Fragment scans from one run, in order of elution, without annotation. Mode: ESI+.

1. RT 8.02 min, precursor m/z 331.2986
<peaks>
87.030	27;
95.019	29;
111.123	21;
132.087	17;
145.104	29;
159.118	35;
324.383	32;
331.299	100
</peaks>

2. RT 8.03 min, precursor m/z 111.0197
<peaks>
97.007	27;
100.014	64;
109.017	100
</peaks>

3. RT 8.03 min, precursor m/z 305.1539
<peaks>
299.905	9;
305.155	100
</peaks>

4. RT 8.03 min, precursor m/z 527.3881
<peaks>
147.099	5;
242.851	5;
284.815	2;
298.838	4;
311.305	4;
344.812	4;
366.305	4;
390.802	6;
393.220	5;
402.873	3;
425.723	1;
446.732	2;
451.823	5;
462.807	3;
507.007	4;
527.391	100
</peaks>

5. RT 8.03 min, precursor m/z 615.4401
<peaks>
89.057	5;
195.123	6;
201.858	6;
240.060	4;
291.934	7;
314.801	4;
317.157	6;
317.203	4;
319.183	4;
333.186	3;
337.111	4;
337.224	4;
387.241	3;
406.814	6;
413.320	4;
431.517	5;
473.346	5;
562.992	6;
580.467	3;
612.424	5;
613.440	16;
615.444	100
</peaks>

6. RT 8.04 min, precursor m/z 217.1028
<peaks>
169.959	18;
200.927	12;
215.093	9;
217.102	100
</peaks>

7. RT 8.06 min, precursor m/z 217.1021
<peaks>
80.948	81;
127.054	76;
161.103	100;
169.945	65
</peaks>

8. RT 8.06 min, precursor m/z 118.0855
<peaks>
117.985	24;
118.085	100
</peaks>

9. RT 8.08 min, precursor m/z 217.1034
<peaks>
90.975	4;
217.102	100
</peaks>

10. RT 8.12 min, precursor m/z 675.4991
<peaks>
89.065	8;
133.080	5;
162.907	5;
177.103	6;
253.080	8;
289.169	5;
297.204	5;
363.185	6;
377.774	6;
400.281	5;
417.375	6;
432.737	8;
447.319	5;
523.266	5;
541.269	4;
627.678	5;
654.595	6;
672.475	8;
672.674	10;
673.484	52;
673.746	5;
675.503	100
</peaks>

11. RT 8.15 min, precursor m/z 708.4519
<peaks>
89.063	10;
97.102	10;
103.079	7;
127.145	6;
157.122	8;
159.136	6;
210.111	7;
243.174	6;
255.159	7;
282.817	8;
283.249	6;
332.178	8;
339.308	7;
377.782	6;
389.269	8;
442.795	6;
473.295	6;
499.360	9;
705.492	6;
706.486	7;
706.842	10;
708.458	100
</peaks>

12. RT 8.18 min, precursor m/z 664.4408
<peaks>
133.087	10;
243.132	5;
255.221	4;
283.176	7;
319.160	5;
332.164	6;
338.112	4;
377.216	4;
387.181	5;
425.749	5;
427.171	4;
488.327	5;
494.349	5;
529.373	4;
573.358	5;
575.985	5;
581.413	5;
601.008	5;
653.959	11;
661.448	4;
662.448	16;
664.434	100
</peaks>

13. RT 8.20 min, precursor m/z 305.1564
<peaks>
80.947	16;
212.880	5;
216.886	5;
262.892	6;
263.854	7;
286.287	9;
305.156	100
</peaks>

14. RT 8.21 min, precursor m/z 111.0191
<peaks>
100.014	87;
106.014	100
</peaks>

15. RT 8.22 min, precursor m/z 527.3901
<peaks>
184.890	13;
190.895	10;
192.022	17;
196.955	5;
255.269	18;
284.829	6;
314.279	9;
321.846	12;
324.798	10;
389.254	16;
432.282	20;
444.715	6;
464.976	14;
472.350	8;
502.733	8;
510.588	2;
524.360	16;
524.828	15;
524.864	9;
525.370	7;
527.385	100
</peaks>

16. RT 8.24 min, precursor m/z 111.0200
<peaks>
94.041	14;
97.009	100;
100.010	72
</peaks>

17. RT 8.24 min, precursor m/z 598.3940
<peaks>
89.055	10;
127.147	12;
133.087	8;
157.090	9;
188.903	9;
342.710	15;
342.819	8;
385.382	9;
394.218	8;
402.745	11;
421.193	15;
441.341	9;
531.468	11;
532.387	10;
542.652	14;
554.970	12;
575.662	9;
578.628	8;
590.273	12;
595.934	11;
596.417	8;
598.399	100
</peaks>

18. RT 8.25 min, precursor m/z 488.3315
<peaks>
107.966	27;
160.950	17;
237.161	23;
284.813	16;
285.818	9;
352.823	5;
370.204	7;
411.335	12;
414.267	6;
457.789	12;
463.252	16;
469.836	11;
485.352	5;
488.333	100
</peaks>

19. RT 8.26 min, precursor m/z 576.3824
<peaks>
85.105	9;
106.037	7;
117.085	6;
166.085	8;
178.112	6;
216.915	6;
242.125	6;
281.252	5;
293.258	5;
303.152	5;
313.074	10;
323.220	5;
462.023	5;
477.291	6;
502.336	5;
540.517	5;
557.422	5;
573.419	7;
574.367	13;
574.451	7;
574.712	8;
576.386	100
</peaks>

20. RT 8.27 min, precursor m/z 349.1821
<peaks>
162.904	10;
219.993	13;
223.964	9;
284.222	13;
314.778	12;
331.304	52;
340.221	21;
347.253	11;
349.184	100
</peaks>

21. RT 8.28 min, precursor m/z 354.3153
<peaks>
98.051	13;
117.953	16;
210.029	13;
240.913	3;
270.845	11;
310.302	13;
313.288	15;
314.284	5;
315.818	12;
331.300	100;
332.301	27;
332.326	14;
333.813	13;
337.228	15;
339.784	14;
350.328	14;
354.314	31
</peaks>

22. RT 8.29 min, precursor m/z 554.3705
<peaks>
147.118	13;
167.102	22;
184.886	19;
185.891	20;
225.087	17;
236.187	17;
280.834	18;
289.167	13;
309.278	17;
331.254	13;
345.324	13;
471.984	18;
510.065	20;
520.853	15;
529.491	16;
537.491	17;
537.979	14;
543.878	16;
551.340	13;
551.406	21;
552.345	17;
554.371	100
</peaks>

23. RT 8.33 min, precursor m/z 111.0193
<peaks>
91.888	13;
97.010	80;
98.003	100;
101.013	84;
106.016	58
</peaks>

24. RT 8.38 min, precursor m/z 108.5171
<peaks>
99.540	100
</peaks>

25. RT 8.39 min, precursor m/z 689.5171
<peaks>
89.056	7;
184.898	10;
216.102	8;
278.900	9;
286.968	6;
309.270	7;
310.275	7;
314.271	9;
324.863	5;
328.948	5;
333.082	5;
445.777	8;
467.188	8;
524.393	5;
530.589	5;
654.388	14;
663.322	6;
673.599	5;
674.301	3;
677.448	12;
687.425	8;
689.515	100
</peaks>

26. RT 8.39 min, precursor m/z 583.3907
<peaks>
85.103	13;
89.060	13;
159.139	15;
184.883	15;
191.989	12;
236.951	11;
284.259	9;
299.157	19;
309.279	12;
313.305	16;
314.313	9;
318.775	10;
369.801	11;
467.366	12;
479.236	10;
485.284	10;
487.671	10;
521.399	12;
542.191	18;
555.386	12;
581.411	24;
583.392	100
</peaks>

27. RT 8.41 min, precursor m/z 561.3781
<peaks>
113.131	10;
117.096	13;
190.905	12;
199.130	11;
208.960	19;
223.882	12;
243.846	10;
282.291	11;
284.810	14;
344.842	9;
352.188	15;
360.326	12;
447.155	10;
526.413	7;
557.439	9;
558.918	18;
559.124	13;
559.395	8;
559.435	12;
559.515	12;
559.537	16;
561.375	100
</peaks>

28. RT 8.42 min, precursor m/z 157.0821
<peaks>
115.976	18;
135.972	19;
157.082	100
</peaks>

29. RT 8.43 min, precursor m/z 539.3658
<peaks>
139.149	9;
201.027	13;
202.052	10;
206.851	13;
245.935	10;
281.206	3;
281.293	13;
282.269	11;
289.236	11;
319.928	18;
388.873	11;
433.069	7;
450.852	3;
452.745	8;
474.424	11;
478.314	4;
537.002	11;
537.257	12;
537.530	17;
539.363	100
</peaks>

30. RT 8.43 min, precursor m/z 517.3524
<peaks>
86.106	7;
127.146	12;
189.110	6;
250.886	7;
255.265	7;
289.257	7;
311.311	9;
313.302	2;
317.197	6;
354.916	6;
419.358	6;
434.277	3;
447.290	6;
469.697	8;
486.335	5;
514.876	3;
515.374	7;
517.351	100
</peaks>

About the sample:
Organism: Homo sapiens
MS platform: maXis
Extract: ethanol-water 1:1
Clinical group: healthy
Method: C18 reverse phase, ESI positive, maXis
Material: facial skin swab
Study: Shiseido skin samples
Tags: skin, beauty products
